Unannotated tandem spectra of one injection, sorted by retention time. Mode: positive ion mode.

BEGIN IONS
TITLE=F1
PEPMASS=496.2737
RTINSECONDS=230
104.109 12
105.075 14
120.080 14
126.027 21
131.091 11
139.109 11
145.103 12
147.124 14
159.120 10
168.077 10
168.150 11
170.104 14
184.041 11
184.075 100
185.134 16
208.056 10
209.134 16
211.152 13
229.158 11
239.169 12
241.158 11
257.190 10
303.193 11
353.246 18
354.252 11
398.336 66
399.338 20
416.352 34
END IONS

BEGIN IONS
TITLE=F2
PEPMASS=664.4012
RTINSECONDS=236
114.065 5
116.073 7
155.076 8
156.075 7
175.092 5
180.136 6
184.077 9
184.108 5
213.148 8
214.076 5
221.092 6
223.161 6
227.119 5
247.138 6
275.100 6
296.126 5
301.086 7
333.111 7
353.166 8
356.102 7
379.315 5
433.212 5
437.151 5
539.386 10
540.399 5
622.022 8
646.287 5
664.400 100
END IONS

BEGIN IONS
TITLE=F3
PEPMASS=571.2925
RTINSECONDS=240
104.111 10
126.029 3
137.104 3
184.074 46
185.081 5
223.149 3
229.134 3
237.120 3
243.157 3
248.100 4
251.114 3
251.172 4
353.235 3
375.266 3
379.302 3
455.265 7
455.310 13
456.325 7
457.297 3
473.322 56
474.326 17
491.335 100
492.277 7
492.331 33
493.285 3
493.331 4
494.285 11
518.295 4
END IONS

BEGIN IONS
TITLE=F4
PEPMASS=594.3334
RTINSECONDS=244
104.110 27
125.003 7
145.102 7
148.004 42
152.049 10
184.043 13
184.073 100
185.075 10
258.116 9
323.232 6
351.192 7
435.263 6
453.319 6
467.331 6
476.197 6
511.272 5
522.277 6
522.313 6
524.281 12
533.247 6
540.271 11
542.304 6
558.284 7
558.319 8
575.289 8
591.347 8
592.341 8
594.340 11
END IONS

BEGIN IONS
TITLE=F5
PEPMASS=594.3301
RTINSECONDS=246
104.113 18
137.048 11
145.107 6
148.006 45
161.031 9
173.094 6
184.076 100
185.081 6
223.158 6
252.163 6
333.186 6
415.245 8
436.219 7
451.286 9
464.300 9
469.290 8
471.300 6
489.175 8
496.343 6
524.281 9
540.215 6
540.275 13
542.286 10
558.287 8
560.322 7
576.292 6
577.315 6
592.368 6
END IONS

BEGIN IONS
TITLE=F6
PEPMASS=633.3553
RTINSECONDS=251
126.028 3
127.131 2
166.065 3
184.073 6
213.166 2
229.166 2
233.144 3
236.071 3
249.154 2
251.167 2
264.092 2
319.240 2
337.247 2
394.269 2
500.272 8
502.304 2
507.359 7
508.311 9
508.346 16
509.355 10
510.307 2
518.230 2
518.281 9
519.299 2
536.297 3
615.356 3
631.391 2
633.355 100
END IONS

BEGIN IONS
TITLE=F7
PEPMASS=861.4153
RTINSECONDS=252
133.093 4
136.159 4
184.074 5
239.128 4
279.189 4
297.221 12
315.230 12
329.210 6
331.122 8
333.242 56
334.243 10
347.206 4
351.203 5
351.252 31
352.262 7
395.143 4
395.188 8
413.133 8
413.198 100
414.162 6
414.197 18
415.197 10
427.147 5
427.191 5
428.193 4
429.177 5
431.203 9
432.219 4
END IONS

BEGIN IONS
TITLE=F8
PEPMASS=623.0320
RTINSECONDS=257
247.932 4
269.937 5
287.947 5
289.943 7
290.924 4
329.958 4
331.954 12
333.949 5
351.960 10
353.956 5
373.967 4
393.969 25
395.964 4
413.978 14
415.970 13
455.986 20
457.978 7
475.993 25
477.989 39
478.984 5
540.006 98
541.005 12
558.017 35
559.016 4
623.031 100
END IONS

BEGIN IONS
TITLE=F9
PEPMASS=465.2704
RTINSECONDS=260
95.051 8
119.088 9
126.025 13
128.107 7
131.087 8
137.049 100
138.053 13
145.102 8
151.114 9
161.134 8
163.111 8
168.077 9
173.135 10
177.125 11
185.130 7
187.152 13
191.147 7
201.165 24
215.159 7
215.181 22
217.197 7
219.178 7
225.168 10
250.109 7
293.212 17
297.253 7
335.244 9
339.274 8
END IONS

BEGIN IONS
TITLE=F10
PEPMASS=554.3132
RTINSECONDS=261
105.075 11
126.023 40
145.103 31
159.118 24
171.111 11
173.135 11
184.076 76
187.149 16
199.154 25
201.165 17
213.164 21
227.179 26
241.189 13
250.110 26
251.180 19
253.197 31
255.212 18
267.180 12
269.188 14
375.263 12
379.251 15
379.299 53
393.274 17
411.284 23
429.293 22
473.322 21
504.312 100
518.298 18
END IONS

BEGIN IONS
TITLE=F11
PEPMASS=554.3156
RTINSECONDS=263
104.110 12
121.105 10
126.025 31
145.102 16
159.118 20
184.076 100
185.084 10
185.139 10
199.146 13
209.131 9
211.147 14
222.082 13
225.164 12
227.176 9
250.111 20
253.200 17
269.191 12
377.280 13
379.296 25
383.281 10
393.273 9
395.293 17
396.290 10
422.240 9
502.301 26
504.304 31
518.299 10
520.306 11
END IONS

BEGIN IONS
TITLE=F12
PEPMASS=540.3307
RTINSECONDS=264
126.025 100
131.090 32
133.105 22
157.103 33
159.119 48
160.118 20
161.134 47
173.135 42
184.076 33
185.132 29
189.167 23
197.138 22
199.152 53
201.165 41
211.148 23
213.160 21
236.057 27
250.109 25
251.182 21
253.196 36
321.253 31
339.276 20
377.274 24
379.270 21
379.299 35
395.293 22
502.303 35
504.317 32
END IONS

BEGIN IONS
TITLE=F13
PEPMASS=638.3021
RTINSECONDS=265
126.025 22
133.103 5
135.120 5
145.102 17
157.101 5
159.119 16
161.133 5
173.136 8
187.150 6
199.149 10
213.163 9
227.182 11
241.196 8
250.112 21
253.194 18
254.198 5
255.212 5
269.191 8
361.291 5
379.297 52
380.297 15
396.219 5
410.237 6
504.313 100
505.317 39
506.317 13
522.323 23
523.331 7
END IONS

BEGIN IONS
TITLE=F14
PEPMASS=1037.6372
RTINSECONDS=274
236.060 4
319.243 4
337.250 5
412.285 35
413.284 10
430.296 24
431.303 7
448.298 9
466.314 12
500.277 30
501.280 12
502.299 6
518.207 10
518.290 100
519.294 28
520.306 86
521.312 26
522.312 7
536.305 78
537.300 24
538.314 59
539.327 14
540.324 4
554.314 22
555.321 5
556.322 15
572.323 8
574.336 5
END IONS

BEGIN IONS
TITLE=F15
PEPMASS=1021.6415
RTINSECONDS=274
319.231 7
337.248 28
377.286 9
412.284 100
413.296 32
430.296 61
431.292 16
448.302 20
449.306 8
464.273 26
465.286 9
466.309 20
467.321 8
502.302 33
504.308 17
506.321 8
518.292 10
520.200 11
520.312 63
521.318 17
522.303 17
536.306 18
538.312 61
539.319 21
556.333 16
557.334 8
578.291 8
578.328 10
END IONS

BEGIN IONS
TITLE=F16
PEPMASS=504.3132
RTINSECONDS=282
109.105 27
121.106 21
126.024 96
135.120 22
145.104 96
147.119 34
157.103 23
159.120 76
161.134 39
171.119 46
173.138 39
185.134 33
187.147 30
199.149 51
201.163 22
213.166 100
215.182 32
225.166 22
227.180 44
241.196 50
250.108 53
253.195 50
255.204 34
267.216 23
269.193 21
379.299 92
380.302 22
504.318 89
END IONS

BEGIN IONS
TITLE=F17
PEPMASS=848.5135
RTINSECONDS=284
250.116 2
379.296 7
380.301 2
504.313 87
505.318 38
506.317 10
507.318 2
520.310 2
522.174 2
522.322 80
523.328 28
524.325 10
526.295 7
540.332 18
541.336 6
542.338 2
544.303 11
545.319 3
558.346 7
559.346 2
562.316 27
563.318 8
564.314 3
580.326 100
581.234 3
581.328 35
582.331 14
583.336 3
END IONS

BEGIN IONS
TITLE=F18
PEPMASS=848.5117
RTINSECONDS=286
250.108 2
379.299 6
380.306 2
504.313 94
505.315 38
506.312 10
507.319 3
522.324 80
523.327 31
524.327 10
525.321 2
526.299 8
527.295 2
540.336 15
541.337 6
542.342 3
544.306 10
545.305 3
558.349 6
559.345 3
562.317 28
563.320 10
564.324 2
575.373 1
580.327 100
581.331 36
582.328 12
583.329 2
END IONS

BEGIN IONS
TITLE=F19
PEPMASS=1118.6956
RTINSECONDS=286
379.299 5
380.302 2
504.313 98
505.316 35
506.315 11
507.317 2
522.323 100
523.326 35
524.326 11
525.326 2
540.333 25
541.337 8
542.335 3
558.345 10
559.347 3
560.349 1
1097.679 1
1115.691 4
1116.694 3
END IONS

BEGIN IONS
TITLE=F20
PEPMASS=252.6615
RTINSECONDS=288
107.090 11
108.010 23
123.113 11
126.026 100
128.023 9
143.087 36
144.092 10
145.104 26
147.120 25
157.106 13
158.109 9
159.123 18
171.119 15
172.126 9
173.091 11
173.138 14
183.119 9
185.131 21
197.136 11
199.152 13
211.148 16
213.164 19
225.166 12
226.159 9
227.178 23
228.189 8
239.180 18
241.192 12
END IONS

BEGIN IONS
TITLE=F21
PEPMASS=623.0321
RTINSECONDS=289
269.937 5
287.948 4
289.944 7
290.927 5
291.940 5
292.925 4
311.950 4
329.959 5
331.954 12
333.949 4
351.959 10
353.957 5
373.963 4
393.969 23
395.966 4
413.977 13
415.971 15
416.960 4
455.988 20
457.982 6
475.993 23
477.989 38
478.982 5
540.005 100
541.008 12
558.017 37
559.024 4
623.032 91
END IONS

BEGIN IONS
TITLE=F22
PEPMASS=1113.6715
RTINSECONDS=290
379.298 5
380.300 1
502.297 1
504.313 95
505.316 28
506.316 6
520.310 1
522.323 100
523.327 28
524.323 7
540.334 24
541.338 7
542.337 2
558.345 9
559.346 3
END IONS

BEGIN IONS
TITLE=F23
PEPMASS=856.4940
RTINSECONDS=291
379.286 4
504.311 64
505.315 28
506.315 9
522.232 4
522.326 71
523.329 18
524.330 8
526.289 5
540.333 15
541.342 5
542.264 7
543.260 4
544.303 13
545.302 2
558.349 6
560.279 3
562.316 19
563.319 6
575.357 3
578.296 2
580.244 10
580.328 100
581.330 25
582.339 8
596.294 10
597.302 3
602.315 4
END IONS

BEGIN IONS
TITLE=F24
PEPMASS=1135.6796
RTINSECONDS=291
504.309 19
505.319 5
506.309 2
522.323 39
523.325 15
524.323 5
540.331 18
541.340 7
542.331 2
544.308 2
558.343 17
559.300 1
559.348 6
560.361 1
562.319 6
563.319 2
575.375 11
576.372 5
577.373 1
580.327 100
581.216 1
581.330 32
582.331 7
596.295 2
602.310 1
1115.684 6
1116.701 4
1117.691 2
END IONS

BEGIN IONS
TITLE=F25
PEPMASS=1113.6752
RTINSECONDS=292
126.024 1
379.300 5
380.302 1
502.299 4
503.302 1
504.313 97
505.316 29
506.313 7
507.319 1
520.306 5
521.310 2
522.323 100
523.327 28
524.327 7
525.326 1
538.316 2
540.334 21
541.337 6
542.335 1
558.343 8
559.348 2
END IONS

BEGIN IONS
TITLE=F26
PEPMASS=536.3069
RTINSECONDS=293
104.111 15
119.088 6
126.024 17
145.104 19
147.119 6
159.119 20
161.134 6
171.117 7
173.135 9
184.075 100
185.078 8
185.136 11
187.149 7
199.148 8
213.165 9
215.181 8
227.184 9
239.178 6
241.194 11
250.111 12
251.178 6
253.193 12
267.174 8
321.256 11
379.299 25
502.299 6
504.314 33
518.318 10
END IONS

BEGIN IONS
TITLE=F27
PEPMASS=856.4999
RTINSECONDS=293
379.304 3
380.298 3
504.314 62
505.316 21
506.298 9
520.310 3
522.262 10
522.325 60
523.333 20
524.319 6
526.295 7
540.335 9
541.340 4
542.258 6
544.305 10
545.306 3
558.344 4
562.319 35
563.322 8
575.372 3
580.171 3
580.324 100
581.330 33
582.324 6
583.323 3
596.301 8
602.310 9
603.322 4
END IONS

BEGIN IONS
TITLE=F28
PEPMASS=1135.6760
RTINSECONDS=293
504.312 16
505.318 6
506.319 2
522.324 35
523.322 11
524.328 3
538.312 1
540.336 15
541.339 7
542.333 3
558.347 13
559.352 5
560.297 1
560.349 1
562.319 9
563.315 2
575.369 10
576.374 3
578.309 4
580.327 100
581.330 31
582.331 8
583.325 2
602.311 2
1115.693 4
1116.688 4
1117.692 2
1135.676 1
END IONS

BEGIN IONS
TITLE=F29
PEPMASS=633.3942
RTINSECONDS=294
119.085 1
145.100 1
162.131 1
184.076 3
187.087 1
250.177 2
253.199 1
269.229 1
379.300 1
384.197 1
384.225 1
463.371 1
503.299 1
504.324 2
505.312 1
507.348 2
507.402 6
508.234 1
508.270 1
508.371 17
509.381 6
510.389 2
518.309 1
587.390 1
594.274 1
596.284 2
614.302 6
633.397 100
END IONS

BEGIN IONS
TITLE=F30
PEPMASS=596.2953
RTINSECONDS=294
110.082 2
148.005 5
161.135 2
171.121 2
179.070 2
184.077 6
251.174 2
379.306 2
504.304 2
526.290 4
542.263 2
558.281 6
558.361 2
560.234 3
560.282 4
561.281 2
576.236 3
576.269 4
578.161 2
578.279 15
579.261 3
579.299 4
580.263 4
580.305 2
580.369 2
588.262 2
594.266 16
596.289 100
END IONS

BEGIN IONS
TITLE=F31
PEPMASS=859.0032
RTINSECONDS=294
379.300 4
504.315 40
505.320 15
506.316 6
522.324 34
523.327 13
524.323 5
526.290 5
527.298 3
538.334 3
540.336 5
541.330 3
542.267 8
544.310 17
545.300 4
558.354 4
560.286 2
562.209 3
562.317 29
563.322 8
578.304 4
580.327 100
581.334 35
582.324 9
583.326 3
596.291 6
602.284 4
603.322 3
END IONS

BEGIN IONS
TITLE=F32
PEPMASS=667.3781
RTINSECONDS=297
109.103 1
145.093 1
184.074 4
185.176 1
209.131 1
230.114 1
250.113 2
257.149 1
259.194 1
260.177 1
301.035 1
355.268 1
407.273 1
504.325 1
514.369 2
541.367 3
542.237 1
542.354 16
543.258 1
543.307 1
543.365 6
544.294 1
544.368 2
559.370 1
621.353 1
622.024 2
650.353 1
667.379 100
END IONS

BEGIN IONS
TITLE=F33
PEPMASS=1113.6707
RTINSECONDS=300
236.063 5
321.255 4
377.284 4
379.299 4
395.296 4
502.297 86
503.301 23
504.313 69
505.315 21
506.309 5
507.322 3
520.308 100
521.307 33
522.323 76
523.328 22
524.324 6
538.241 3
538.314 32
539.317 15
540.331 25
541.336 8
542.298 3
556.329 6
558.344 6
560.299 3
562.319 43
563.318 7
580.320 4
END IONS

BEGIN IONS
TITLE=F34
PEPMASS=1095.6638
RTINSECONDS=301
126.027 3
236.058 5
379.303 7
380.303 2
502.299 45
503.298 10
504.314 58
505.318 14
506.323 7
520.308 44
521.313 11
522.148 2
522.185 3
522.321 100
523.328 29
524.326 8
534.314 4
538.318 18
539.325 6
540.337 36
541.335 13
542.338 4
556.324 3
557.357 2
558.355 2
562.315 14
563.321 3
584.301 2
END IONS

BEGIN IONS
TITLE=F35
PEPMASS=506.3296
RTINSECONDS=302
109.105 27
119.087 25
121.104 35
126.024 55
133.104 30
135.118 23
137.049 20
147.120 30
149.133 28
159.115 28
161.136 35
173.131 37
175.153 24
184.075 67
185.131 21
187.152 20
189.165 25
201.167 74
213.166 23
215.180 99
227.181 35
229.198 23
241.194 33
243.211 35
250.113 27
381.315 100
382.319 32
506.323 60
END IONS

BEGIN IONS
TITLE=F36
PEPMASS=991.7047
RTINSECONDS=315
201.164 3
215.177 1
330.174 1
356.191 2
379.298 3
380.305 1
381.313 2
396.216 1
396.324 19
397.330 5
414.335 17
415.340 5
432.345 2
504.313 1
506.328 100
507.219 1
507.332 31
508.329 9
509.323 2
524.338 5
525.346 2
END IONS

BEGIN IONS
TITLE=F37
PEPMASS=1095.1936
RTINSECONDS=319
504.307 7
506.328 100
507.331 24
508.330 7
509.330 2
522.324 13
523.330 2
524.226 2
524.341 33
525.342 8
526.334 2
528.316 4
540.330 5
541.339 2
542.350 9
543.357 3
546.319 11
547.325 4
548.325 2
558.343 2
562.321 2
564.331 64
565.245 2
565.335 17
566.340 8
567.331 2
1083.704 2
1084.686 2
END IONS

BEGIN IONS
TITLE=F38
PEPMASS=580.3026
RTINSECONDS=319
98.105 1
104.110 2
126.025 2
136.079 1
148.006 8
165.054 1
175.152 1
184.047 1
184.070 7
187.092 2
215.184 2
227.179 1
250.058 1
295.231 1
299.197 1
526.299 4
527.239 1
542.313 1
544.276 16
545.283 6
546.288 2
562.186 2
562.290 22
563.295 12
564.276 5
566.318 2
578.304 3
580.299 100
END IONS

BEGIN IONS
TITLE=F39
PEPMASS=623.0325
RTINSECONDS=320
125.994 4
269.938 5
274.931 3
287.948 5
289.942 7
290.928 5
291.939 4
329.957 5
331.953 12
333.947 5
351.961 8
352.942 4
353.955 5
373.965 5
393.971 24
395.965 4
413.977 16
415.972 13
455.986 19
457.984 8
475.995 24
477.989 38
478.989 5
540.006 100
541.006 12
558.017 34
559.019 6
623.031 91
END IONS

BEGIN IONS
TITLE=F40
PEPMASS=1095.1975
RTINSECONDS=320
504.313 9
505.318 2
506.329 100
507.334 30
508.323 10
509.320 2
520.312 2
522.326 10
523.324 3
524.226 2
524.340 39
525.342 9
526.337 2
528.313 3
529.323 2
538.289 2
540.325 5
542.349 11
543.351 3
546.320 9
547.329 3
558.349 2
562.315 4
564.205 3
564.332 75
565.336 19
566.335 5
1083.705 4
END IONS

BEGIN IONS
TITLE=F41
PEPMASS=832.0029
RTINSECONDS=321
184.076 4
201.171 4
288.246 4
381.314 7
504.316 4
506.327 100
507.331 39
508.325 12
522.338 3
524.345 9
528.314 36
529.312 8
530.321 4
542.247 3
544.298 4
546.242 4
546.321 34
547.323 14
548.325 5
562.320 3
564.332 57
565.250 3
565.338 21
566.337 5
580.331 4
581.318 3
586.317 10
587.321 4
END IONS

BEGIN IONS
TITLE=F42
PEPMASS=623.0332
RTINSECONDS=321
125.995 4
269.939 4
287.947 6
289.942 6
290.926 6
291.941 4
311.948 4
329.960 5
331.954 14
333.947 4
349.962 4
351.959 9
353.952 4
373.964 4
393.971 24
395.963 4
413.978 16
415.972 14
455.987 21
457.980 6
475.995 25
477.989 37
478.987 4
540.006 100
541.007 12
558.018 33
559.020 4
623.031 93
END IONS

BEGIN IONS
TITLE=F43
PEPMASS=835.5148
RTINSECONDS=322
126.028 4
148.008 3
184.076 3
201.168 4
506.327 80
507.332 35
508.336 11
509.332 3
524.338 7
528.257 12
528.310 51
529.314 23
530.320 7
544.279 5
545.278 4
546.320 56
547.328 18
548.317 8
562.304 3
564.175 4
564.334 100
565.332 38
566.319 11
580.286 4
586.264 5
586.322 15
587.288 3
587.323 5
END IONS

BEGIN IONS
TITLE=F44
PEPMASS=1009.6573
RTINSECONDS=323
104.110 10
184.075 20
285.245 1
450.293 4
451.289 1
468.158 2
468.307 100
469.192 2
469.308 26
470.317 3
506.331 13
507.259 1
507.336 4
508.306 1
546.331 1
564.335 1
END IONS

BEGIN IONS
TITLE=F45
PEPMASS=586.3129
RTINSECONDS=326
104.105 2
119.094 2
175.148 1
176.156 1
184.075 13
193.998 1
211.125 2
238.120 2
318.178 2
347.055 1
397.043 1
418.271 1
507.336 1
548.289 1
557.950 2
558.014 4
565.285 2
568.267 2
568.307 5
569.345 2
570.350 2
580.292 3
581.300 2
581.333 1
583.310 3
584.240 2
584.291 8
586.312 100
END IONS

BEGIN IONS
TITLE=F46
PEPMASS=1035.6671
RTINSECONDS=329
104.108 1
184.030 3
184.074 100
185.042 1
185.079 7
205.135 1
476.321 4
490.258 1
491.280 1
492.311 1
494.172 1
494.322 53
495.325 14
496.325 2
506.328 8
507.323 3
516.293 1
516.331 1
518.279 1
518.332 2
520.328 1
528.313 2
540.254 2
586.311 4
END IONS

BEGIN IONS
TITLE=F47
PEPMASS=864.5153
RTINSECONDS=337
95.088 2
104.081 2
104.111 31
146.986 4
184.076 22
185.080 3
311.258 3
445.189 4
445.230 15
446.234 3
447.214 2
457.097 3
457.119 3
457.232 83
458.146 2
458.233 15
459.237 3
482.285 3
482.327 3
483.316 2
504.304 18
505.259 2
505.308 4
516.304 100
517.300 16
518.322 8
556.263 3
564.331 2
END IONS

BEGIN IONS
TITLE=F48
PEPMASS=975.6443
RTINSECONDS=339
104.112 44
184.074 74
185.078 5
258.113 5
445.203 4
457.237 3
464.303 6
476.315 5
480.347 5
482.323 100
483.259 4
483.326 31
484.326 6
494.090 4
494.200 4
494.323 84
495.232 3
495.325 22
496.318 4
496.346 6
504.237 3
504.306 13
506.308 5
508.335 4
516.268 4
516.311 6
517.294 3
542.309 5
END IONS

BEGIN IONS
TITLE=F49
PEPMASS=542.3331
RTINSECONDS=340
107.091 3
126.010 3
126.024 4
146.985 5
147.118 4
148.006 59
161.134 8
175.148 5
184.074 100
185.080 4
187.149 4
189.165 4
201.164 8
203.183 3
215.181 12
222.084 3
250.112 5
253.197 4
330.175 3
381.313 8
382.316 3
416.289 15
417.276 18
418.285 6
435.299 3
504.315 4
506.328 22
507.332 7
END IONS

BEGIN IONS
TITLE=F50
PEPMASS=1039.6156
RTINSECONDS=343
104.111 11
184.074 23
185.078 2
377.279 2
395.290 5
396.294 2
502.307 7
503.302 2
516.311 1
520.335 100
521.160 1
521.334 25
522.334 5
523.327 1
542.323 2
END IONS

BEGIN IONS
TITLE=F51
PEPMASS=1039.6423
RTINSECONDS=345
104.110 13
184.074 55
258.115 3
377.291 4
395.290 5
396.248 2
396.289 2
483.243 3
494.326 4
496.338 13
497.348 4
502.302 9
503.294 3
504.323 3
516.316 3
518.317 8
520.171 3
520.335 100
521.253 7
521.333 32
522.285 3
522.345 7
542.316 6
543.328 2
544.340 7
566.325 5
567.334 2
590.319 5
END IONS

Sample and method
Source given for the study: animalia
Acquired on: maXis
Preparation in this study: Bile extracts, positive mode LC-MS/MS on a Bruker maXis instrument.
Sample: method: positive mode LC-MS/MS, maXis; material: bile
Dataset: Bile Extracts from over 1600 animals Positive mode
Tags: Bile Acids, Animals, Bile Salts
Accession: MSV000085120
